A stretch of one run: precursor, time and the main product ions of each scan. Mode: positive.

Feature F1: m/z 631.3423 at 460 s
631.348 (rel. 100),
512.401 (rel. 9),
629.436 (rel. 9),
332.159 (rel. 7),
132.099 (rel. 7),
551.382 (rel. 7),
387.227 (rel. 6),
511.403 (rel. 6),
393.293 (rel. 6),
576.395 (rel. 6)

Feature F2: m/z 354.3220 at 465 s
331.303 (rel. 100),
354.319 (rel. 86),
332.300 (rel. 17),
313.292 (rel. 15),
349.316 (rel. 9),
99.061 (rel. 8),
117.077 (rel. 8),
211.137 (rel. 7),
97.106 (rel. 7),
333.297 (rel. 7)

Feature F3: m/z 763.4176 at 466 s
763.424 (rel. 100),
761.506 (rel. 5),
358.151 (rel. 4),
761.569 (rel. 4),
643.480 (rel. 4),
117.092 (rel. 4),
761.475 (rel. 4),
349.201 (rel. 3),
348.249 (rel. 3),
185.074 (rel. 3)

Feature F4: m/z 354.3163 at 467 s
331.304 (rel. 100),
354.318 (rel. 73),
313.292 (rel. 22),
349.309 (rel. 11),
332.305 (rel. 11),
131.089 (rel. 9),
314.293 (rel. 7),
251.276 (rel. 7),
147.083 (rel. 7),
333.305 (rel. 6)

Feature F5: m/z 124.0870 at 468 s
124.087 (rel. 100),
124.039 (rel. 18),
123.091 (rel. 3),
123.048 (rel. 3),
123.068 (rel. 2)

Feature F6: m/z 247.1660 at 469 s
124.089 (rel. 100),
206.143 (rel. 60),
207.149 (rel. 30),
230.147 (rel. 28),
125.070 (rel. 22),
165.116 (rel. 21)

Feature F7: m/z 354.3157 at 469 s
331.303 (rel. 100),
354.318 (rel. 89),
332.305 (rel. 29),
313.292 (rel. 22),
95.013 (rel. 6),
117.072 (rel. 5),
333.309 (rel. 5),
131.087 (rel. 5),
121.065 (rel. 4),
119.052 (rel. 4)

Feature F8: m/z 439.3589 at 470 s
203.175 (rel. 100),
95.087 (rel. 96),
393.357 (rel. 94),
358.145 (rel. 73),
165.124 (rel. 59),
145.082 (rel. 56),
179.178 (rel. 52),
137.131 (rel. 50),
245.145 (rel. 49),
195.124 (rel. 48)

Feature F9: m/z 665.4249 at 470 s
665.424 (rel. 100),
663.405 (rel. 11),
663.453 (rel. 9),
492.337 (rel. 8),
643.581 (rel. 7),
235.137 (rel. 6),
183.065 (rel. 6),
409.184 (rel. 5),
505.354 (rel. 5),
211.099 (rel. 4)

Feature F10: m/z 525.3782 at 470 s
525.382 (rel. 100),
523.395 (rel. 22),
522.454 (rel. 17),
133.085 (rel. 15),
111.119 (rel. 13),
177.112 (rel. 13),
507.428 (rel. 13),
485.355 (rel. 12),
165.095 (rel. 11),
284.182 (rel. 11)

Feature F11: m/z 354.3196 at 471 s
354.320 (rel. 100),
331.303 (rel. 78),
313.291 (rel. 27),
332.305 (rel. 22),
135.086 (rel. 9),
333.306 (rel. 8),
131.091 (rel. 7),
349.314 (rel. 6),
117.073 (rel. 5),
209.082 (rel. 4)

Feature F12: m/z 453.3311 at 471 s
453.332 (rel. 100),
135.119 (rel. 24),
127.112 (rel. 20),
451.361 (rel. 20),
196.132 (rel. 16),
93.070 (rel. 15),
221.139 (rel. 14),
450.323 (rel. 14),
195.050 (rel. 11),
266.139 (rel. 10)

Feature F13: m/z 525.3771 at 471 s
525.377 (rel. 100),
96.055 (rel. 19),
355.285 (rel. 18),
449.338 (rel. 18),
508.364 (rel. 18),
169.036 (rel. 16),
217.150 (rel. 16),
473.438 (rel. 16),
507.417 (rel. 15),
357.338 (rel. 14)

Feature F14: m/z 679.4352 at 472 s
677.439 (rel. 100),
99.084 (rel. 33),
676.477 (rel. 33),
198.121 (rel. 30),
347.125 (rel. 29),
397.183 (rel. 29),
432.126 (rel. 28),
223.165 (rel. 27),
491.348 (rel. 27),
477.971 (rel. 26)

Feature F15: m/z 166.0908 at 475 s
124.089 (rel. 100),
125.071 (rel. 47),
108.045 (rel. 26),
138.055 (rel. 11),
104.982 (rel. 9)

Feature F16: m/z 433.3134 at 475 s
433.315 (rel. 100),
215.141 (rel. 70),
151.077 (rel. 11),
401.177 (rel. 11),
409.280 (rel. 10),
288.243 (rel. 9),
216.146 (rel. 9),
431.403 (rel. 9),
265.146 (rel. 9),
431.316 (rel. 8)

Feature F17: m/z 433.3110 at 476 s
215.144 (rel. 100),
273.187 (rel. 24),
104.046 (rel. 23),
227.128 (rel. 19),
356.206 (rel. 19),
303.001 (rel. 18),
99.043 (rel. 17),
431.228 (rel. 17),
137.058 (rel. 16),
327.299 (rel. 15)

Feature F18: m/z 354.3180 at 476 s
331.303 (rel. 100),
354.318 (rel. 92),
332.302 (rel. 32),
313.288 (rel. 15),
314.294 (rel. 9),
117.073 (rel. 8),
97.047 (rel. 7),
349.312 (rel. 6),
99.064 (rel. 6),
350.324 (rel. 6)

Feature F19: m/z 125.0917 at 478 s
124.087 (rel. 100),
125.085 (rel. 22),
125.033 (rel. 4),
124.038 (rel. 2)

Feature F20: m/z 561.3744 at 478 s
561.378 (rel. 100),
559.394 (rel. 11),
305.131 (rel. 9),
263.168 (rel. 8),
177.105 (rel. 8),
175.149 (rel. 8),
146.111 (rel. 7),
245.144 (rel. 7),
558.449 (rel. 7),
513.132 (rel. 6)

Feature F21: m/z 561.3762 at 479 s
561.380 (rel. 100),
559.388 (rel. 12),
95.052 (rel. 10),
463.312 (rel. 8),
249.118 (rel. 8),
301.102 (rel. 8),
442.381 (rel. 8),
267.110 (rel. 7),
253.108 (rel. 7),
559.150 (rel. 7)

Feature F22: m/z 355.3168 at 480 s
331.301 (rel. 100),
332.304 (rel. 31),
313.291 (rel. 29),
355.317 (rel. 28),
349.312 (rel. 16),
333.308 (rel. 10),
95.014 (rel. 9),
117.070 (rel. 7),
131.088 (rel. 7),
350.321 (rel. 6)

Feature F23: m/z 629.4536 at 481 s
355.211 (rel. 100),
371.100 (rel. 81),
372.102 (rel. 59),
373.222 (rel. 51),
611.448 (rel. 50),
227.130 (rel. 45),
223.061 (rel. 37),
469.349 (rel. 29),
373.102 (rel. 28),
285.010 (rel. 28)

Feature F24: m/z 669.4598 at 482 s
227.126 (rel. 100),
415.234 (rel. 80),
413.219 (rel. 59),
483.370 (rel. 46),
653.457 (rel. 45),
397.219 (rel. 42),
465.362 (rel. 31),
481.354 (rel. 31),
189.116 (rel. 26),
482.358 (rel. 22)

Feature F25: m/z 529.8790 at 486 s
175.131 (rel. 100),
115.111 (rel. 79),
117.092 (rel. 61),
245.136 (rel. 58),
511.395 (rel. 46),
349.256 (rel. 41),
173.153 (rel. 40),
189.112 (rel. 36),
89.058 (rel. 36),
521.367 (rel. 33)

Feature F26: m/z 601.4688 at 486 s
441.356 (rel. 100),
183.064 (rel. 54),
281.020 (rel. 50),
175.130 (rel. 46),
111.123 (rel. 46),
337.290 (rel. 45),
197.076 (rel. 45),
145.096 (rel. 43),
580.042 (rel. 43),
175.083 (rel. 42)

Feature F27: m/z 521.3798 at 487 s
521.384 (rel. 100),
519.370 (rel. 32),
265.169 (rel. 18),
208.103 (rel. 16),
177.111 (rel. 15),
383.256 (rel. 14),
89.059 (rel. 14),
313.284 (rel. 14),
433.242 (rel. 14),
225.107 (rel. 13)

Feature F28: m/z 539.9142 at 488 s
173.151 (rel. 100),
117.088 (rel. 60),
231.193 (rel. 43),
115.113 (rel. 23),
233.171 (rel. 22),
193.157 (rel. 18),
94.067 (rel. 16),
175.142 (rel. 15),
234.177 (rel. 15),
185.137 (rel. 13)

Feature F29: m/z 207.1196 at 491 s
207.121 (rel. 100),
166.097 (rel. 66),
165.116 (rel. 41),
190.096 (rel. 28),
150.077 (rel. 24),
124.087 (rel. 20),
189.060 (rel. 5)

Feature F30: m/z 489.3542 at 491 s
489.350 (rel. 100),
233.113 (rel. 31),
234.111 (rel. 10),
100.116 (rel. 9),
297.228 (rel. 8),
471.352 (rel. 7),
235.125 (rel. 7),
251.110 (rel. 6),
189.085 (rel. 5),
213.138 (rel. 5)

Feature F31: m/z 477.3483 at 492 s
477.351 (rel. 100),
185.039 (rel. 11),
350.107 (rel. 11),
475.153 (rel. 10),
446.795 (rel. 10),
442.947 (rel. 9),
191.108 (rel. 8),
346.161 (rel. 8),
125.059 (rel. 8),
251.038 (rel. 7)

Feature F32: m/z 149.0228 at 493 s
149.024 (rel. 100),
149.079 (rel. 31),
148.086 (rel. 11)

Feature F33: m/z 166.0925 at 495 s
124.085 (rel. 100),
83.061 (rel. 37),
125.075 (rel. 31)

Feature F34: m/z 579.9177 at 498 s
173.154 (rel. 100),
115.111 (rel. 73),
289.236 (rel. 37),
232.196 (rel. 30),
117.086 (rel. 28),
231.201 (rel. 28),
577.411 (rel. 28),
429.298 (rel. 27),
531.365 (rel. 22),
445.307 (rel. 21)

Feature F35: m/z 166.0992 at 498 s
166.096 (rel. 100),
124.086 (rel. 15)

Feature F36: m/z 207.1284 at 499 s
207.125 (rel. 100),
166.095 (rel. 11),
124.088 (rel. 11),
107.062 (rel. 10),
148.084 (rel. 10),
164.088 (rel. 6),
165.118 (rel. 6),
150.062 (rel. 2)

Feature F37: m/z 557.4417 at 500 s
557.441 (rel. 100),
413.248 (rel. 10),
235.020 (rel. 8),
233.176 (rel. 8),
120.090 (rel. 8),
234.176 (rel. 8),
179.149 (rel. 7),
309.281 (rel. 7),
295.258 (rel. 6),
173.155 (rel. 6)

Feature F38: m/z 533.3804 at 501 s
533.383 (rel. 100),
531.372 (rel. 12),
97.065 (rel. 8),
282.276 (rel. 6),
504.469 (rel. 5),
216.135 (rel. 4),
103.048 (rel. 4),
135.105 (rel. 4),
171.111 (rel. 4),
499.404 (rel. 4)

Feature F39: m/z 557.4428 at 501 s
557.440 (rel. 100),
125.101 (rel. 15),
181.118 (rel. 9),
101.071 (rel. 9),
119.087 (rel. 8),
354.325 (rel. 8),
269.096 (rel. 8),
99.084 (rel. 7),
151.111 (rel. 7),
538.475 (rel. 7)

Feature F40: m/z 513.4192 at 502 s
513.415 (rel. 100),
209.117 (rel. 46),
191.104 (rel. 22),
511.260 (rel. 14),
99.045 (rel. 12),
351.915 (rel. 11),
269.250 (rel. 11),
493.388 (rel. 11),
192.108 (rel. 9),
314.268 (rel. 9)

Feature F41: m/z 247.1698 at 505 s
124.087 (rel. 100),
247.166 (rel. 79),
165.113 (rel. 28),
141.052 (rel. 24),
190.117 (rel. 22),
189.116 (rel. 17),
188.105 (rel. 17)

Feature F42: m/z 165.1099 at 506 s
124.088 (rel. 100),
148.093 (rel. 62)

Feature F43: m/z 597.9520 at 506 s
173.153 (rel. 100),
115.112 (rel. 71),
231.195 (rel. 43),
233.176 (rel. 31),
117.089 (rel. 22),
174.156 (rel. 20),
289.242 (rel. 13),
101.092 (rel. 13),
175.131 (rel. 11),
429.297 (rel. 10)

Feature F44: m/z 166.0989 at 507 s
166.097 (rel. 100),
124.089 (rel. 20),
125.072 (rel. 8),
148.084 (rel. 3),
124.121 (rel. 2)

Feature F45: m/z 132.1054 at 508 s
86.097 (rel. 100),
87.041 (rel. 38)

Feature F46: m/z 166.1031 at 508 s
124.087 (rel. 100),
148.086 (rel. 14),
120.077 (rel. 11),
125.077 (rel. 9)

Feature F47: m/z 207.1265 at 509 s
207.125 (rel. 100),
165.113 (rel. 58),
191.145 (rel. 14),
148.090 (rel. 12),
166.095 (rel. 11),
166.114 (rel. 9),
150.066 (rel. 6),
124.087 (rel. 5),
164.083 (rel. 5)

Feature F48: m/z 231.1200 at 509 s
231.123 (rel. 100),
230.138 (rel. 74),
231.156 (rel. 26),
231.218 (rel. 20),
230.247 (rel. 18),
231.064 (rel. 5)

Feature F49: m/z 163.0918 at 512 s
147.093 (rel. 100),
119.053 (rel. 91)

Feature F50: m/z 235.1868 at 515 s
86.096 (rel. 100),
191.127 (rel. 65),
216.171 (rel. 61),
192.203 (rel. 34),
193.233 (rel. 14)

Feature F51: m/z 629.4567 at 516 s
173.153 (rel. 100),
115.111 (rel. 73),
233.176 (rel. 36),
231.197 (rel. 33),
174.156 (rel. 28),
117.090 (rel. 25),
371.239 (rel. 16),
175.134 (rel. 14),
291.211 (rel. 13),
405.332 (rel. 13)

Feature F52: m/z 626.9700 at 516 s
173.154 (rel. 100),
115.113 (rel. 71),
117.090 (rel. 40),
233.174 (rel. 32),
289.237 (rel. 22),
81.032 (rel. 19),
115.077 (rel. 19),
427.308 (rel. 15),
175.137 (rel. 13),
347.281 (rel. 10)

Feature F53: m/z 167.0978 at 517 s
124.086 (rel. 100),
167.097 (rel. 67),
126.075 (rel. 21),
149.088 (rel. 19),
149.069 (rel. 15),
141.958 (rel. 12),
109.004 (rel. 12),
125.068 (rel. 11)

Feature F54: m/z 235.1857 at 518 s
235.183 (rel. 100),
174.118 (rel. 20),
125.090 (rel. 15),
177.062 (rel. 14),
180.119 (rel. 9)

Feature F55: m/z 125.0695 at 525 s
107.058 (rel. 100)

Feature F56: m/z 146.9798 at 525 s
146.981 (rel. 100),
104.044 (rel. 41),
87.019 (rel. 22),
133.961 (rel. 21),
129.024 (rel. 17),
123.964 (rel. 17),
122.972 (rel. 13),
105.046 (rel. 13),
130.030 (rel. 11),
105.952 (rel. 6)

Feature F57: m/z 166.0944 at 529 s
166.097 (rel. 100),
124.089 (rel. 11),
125.090 (rel. 7),
148.091 (rel. 3)

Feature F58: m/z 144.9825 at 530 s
144.981 (rel. 100),
121.965 (rel. 72),
104.047 (rel. 38),
131.961 (rel. 13),
123.965 (rel. 7),
129.027 (rel. 6),
103.072 (rel. 5),
103.956 (rel. 4),
104.959 (rel. 3)

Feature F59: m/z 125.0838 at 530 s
124.087 (rel. 100),
125.086 (rel. 15),
123.960 (rel. 1)

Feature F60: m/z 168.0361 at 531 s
168.036 (rel. 100),
152.007 (rel. 62),
125.083 (rel. 37),
151.013 (rel. 22),
82.028 (rel. 21),
84.041 (rel. 18),
109.066 (rel. 16),
126.088 (rel. 15),
107.051 (rel. 13),
166.098 (rel. 11)

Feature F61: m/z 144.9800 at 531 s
121.966 (rel. 100),
144.982 (rel. 54),
104.046 (rel. 52),
103.052 (rel. 14),
132.965 (rel. 12),
100.111 (rel. 10),
131.955 (rel. 9),
101.070 (rel. 8)

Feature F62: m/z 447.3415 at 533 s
124.087 (rel. 100),
253.126 (rel. 90),
211.174 (rel. 84),
104.052 (rel. 74),
445.390 (rel. 74),
282.163 (rel. 65),
109.062 (rel. 63),
358.187 (rel. 56),
321.207 (rel. 54),
445.342 (rel. 54)

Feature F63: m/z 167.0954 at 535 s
124.085 (rel. 100),
125.075 (rel. 38),
150.066 (rel. 32),
133.837 (rel. 7)

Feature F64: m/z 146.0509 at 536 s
121.967 (rel. 100),
123.962 (rel. 45),
104.046 (rel. 29),
105.956 (rel. 26),
130.027 (rel. 6),
123.131 (rel. 4)

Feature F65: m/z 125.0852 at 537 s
124.087 (rel. 100),
125.085 (rel. 22),
124.041 (rel. 2)

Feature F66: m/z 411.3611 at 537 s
411.358 (rel. 100),
409.388 (rel. 12),
225.081 (rel. 12),
185.130 (rel. 11),
158.966 (rel. 10),
321.160 (rel. 10),
362.789 (rel. 10),
243.062 (rel. 10),
213.161 (rel. 9),
239.164 (rel. 9)

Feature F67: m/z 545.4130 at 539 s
545.416 (rel. 100),
233.112 (rel. 52),
264.162 (rel. 14),
501.258 (rel. 14),
231.098 (rel. 14),
211.042 (rel. 14),
542.131 (rel. 13),
234.115 (rel. 12),
263.162 (rel. 11),
175.128 (rel. 11)

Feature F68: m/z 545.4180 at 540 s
233.111 (rel. 100),
545.422 (rel. 87),
211.041 (rel. 31),
234.120 (rel. 28),
105.000 (rel. 21),
177.086 (rel. 18),
81.039 (rel. 13),
429.363 (rel. 12),
254.011 (rel. 11),
528.994 (rel. 10)

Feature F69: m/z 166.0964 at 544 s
166.099 (rel. 100),
124.089 (rel. 10),
151.013 (rel. 2),
125.088 (rel. 1)

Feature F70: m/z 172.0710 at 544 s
172.068 (rel. 100),
130.060 (rel. 26)

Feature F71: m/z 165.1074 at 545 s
125.087 (rel. 100),
123.091 (rel. 87),
124.086 (rel. 75),
125.071 (rel. 51)

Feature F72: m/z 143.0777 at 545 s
101.071 (rel. 100),
84.043 (rel. 18),
121.959 (rel. 13),
103.954 (rel. 11)

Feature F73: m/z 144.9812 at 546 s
144.983 (rel. 100),
121.966 (rel. 58),
104.044 (rel. 22),
131.962 (rel. 7),
85.044 (rel. 5),
103.959 (rel. 5)

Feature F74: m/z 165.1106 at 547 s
165.113 (rel. 100),
124.085 (rel. 64),
83.063 (rel. 7)

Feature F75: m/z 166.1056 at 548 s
124.089 (rel. 100),
125.072 (rel. 47),
142.137 (rel. 12)

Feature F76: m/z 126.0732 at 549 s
84.085 (rel. 100)

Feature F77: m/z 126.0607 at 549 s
124.087 (rel. 100),
84.055 (rel. 59)

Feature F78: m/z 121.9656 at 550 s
121.966 (rel. 100),
122.069 (rel. 70),
121.050 (rel. 52),
121.104 (rel. 36)

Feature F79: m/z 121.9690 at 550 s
122.072 (rel. 100),
121.965 (rel. 94),
122.097 (rel. 82)

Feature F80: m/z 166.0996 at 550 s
166.096 (rel. 100),
124.085 (rel. 19),
151.013 (rel. 5),
148.079 (rel. 4),
107.856 (rel. 1),
125.169 (rel. 1)

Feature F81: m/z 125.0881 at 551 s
125.085 (rel. 100),
83.064 (rel. 7),
85.036 (rel. 6)

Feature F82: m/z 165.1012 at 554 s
124.088 (rel. 100),
148.087 (rel. 66),
124.035 (rel. 48),
125.067 (rel. 43)

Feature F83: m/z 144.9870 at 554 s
121.966 (rel. 100),
131.962 (rel. 21),
104.044 (rel. 17),
103.048 (rel. 15),
122.973 (rel. 11),
103.954 (rel. 9)

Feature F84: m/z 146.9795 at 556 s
146.979 (rel. 100),
123.965 (rel. 70),
104.044 (rel. 63),
103.050 (rel. 14),
90.030 (rel. 11),
124.968 (rel. 8),
87.019 (rel. 6)

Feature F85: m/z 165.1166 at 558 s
124.085 (rel. 100),
121.037 (rel. 28),
125.064 (rel. 21)

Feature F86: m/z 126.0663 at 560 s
126.067 (rel. 100),
125.090 (rel. 82),
126.026 (rel. 46),
125.068 (rel. 31)

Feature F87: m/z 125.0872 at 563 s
124.086 (rel. 100),
125.086 (rel. 24),
125.151 (rel. 1),
124.035 (rel. 1)

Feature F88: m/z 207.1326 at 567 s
165.114 (rel. 100),
166.100 (rel. 78),
150.064 (rel. 47),
163.123 (rel. 34),
167.081 (rel. 29),
124.087 (rel. 26),
148.088 (rel. 20)

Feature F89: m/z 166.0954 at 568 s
166.099 (rel. 100),
124.086 (rel. 15),
125.085 (rel. 5),
85.044 (rel. 3)

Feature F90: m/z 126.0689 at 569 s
126.067 (rel. 100),
124.087 (rel. 12)

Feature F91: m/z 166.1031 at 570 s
124.087 (rel. 100),
121.071 (rel. 19),
150.061 (rel. 14),
126.084 (rel. 13),
151.003 (rel. 6)

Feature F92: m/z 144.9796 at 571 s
121.965 (rel. 100),
144.980 (rel. 62),
104.045 (rel. 40),
131.963 (rel. 30),
103.960 (rel. 17),
103.042 (rel. 15)

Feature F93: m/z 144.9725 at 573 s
121.966 (rel. 100),
131.962 (rel. 12),
104.044 (rel. 11),
129.028 (rel. 9),
123.964 (rel. 3)

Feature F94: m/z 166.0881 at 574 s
125.067 (rel. 100),
124.085 (rel. 89),
106.064 (rel. 63),
125.088 (rel. 38),
126.001 (rel. 34)

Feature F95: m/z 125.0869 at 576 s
125.086 (rel. 100),
107.058 (rel. 2)

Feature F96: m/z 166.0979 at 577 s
166.096 (rel. 100),
124.088 (rel. 17),
151.009 (rel. 5),
125.082 (rel. 5),
107.056 (rel. 5),
126.067 (rel. 3)

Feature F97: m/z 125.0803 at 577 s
124.087 (rel. 100),
125.088 (rel. 14),
124.047 (rel. 3),
125.148 (rel. 1)

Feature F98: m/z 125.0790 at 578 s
107.061 (rel. 100),
103.942 (rel. 62)

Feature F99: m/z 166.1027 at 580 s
124.087 (rel. 100)

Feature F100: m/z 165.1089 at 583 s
165.113 (rel. 100),
125.069 (rel. 19),
123.832 (rel. 17),
148.076 (rel. 15)

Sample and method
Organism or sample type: Homo sapiens
Acquired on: maXis
Preparation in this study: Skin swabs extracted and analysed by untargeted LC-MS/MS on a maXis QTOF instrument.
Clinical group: healthy
Material: skin swab
Dataset: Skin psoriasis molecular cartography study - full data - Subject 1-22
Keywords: Skin, Psoriasis
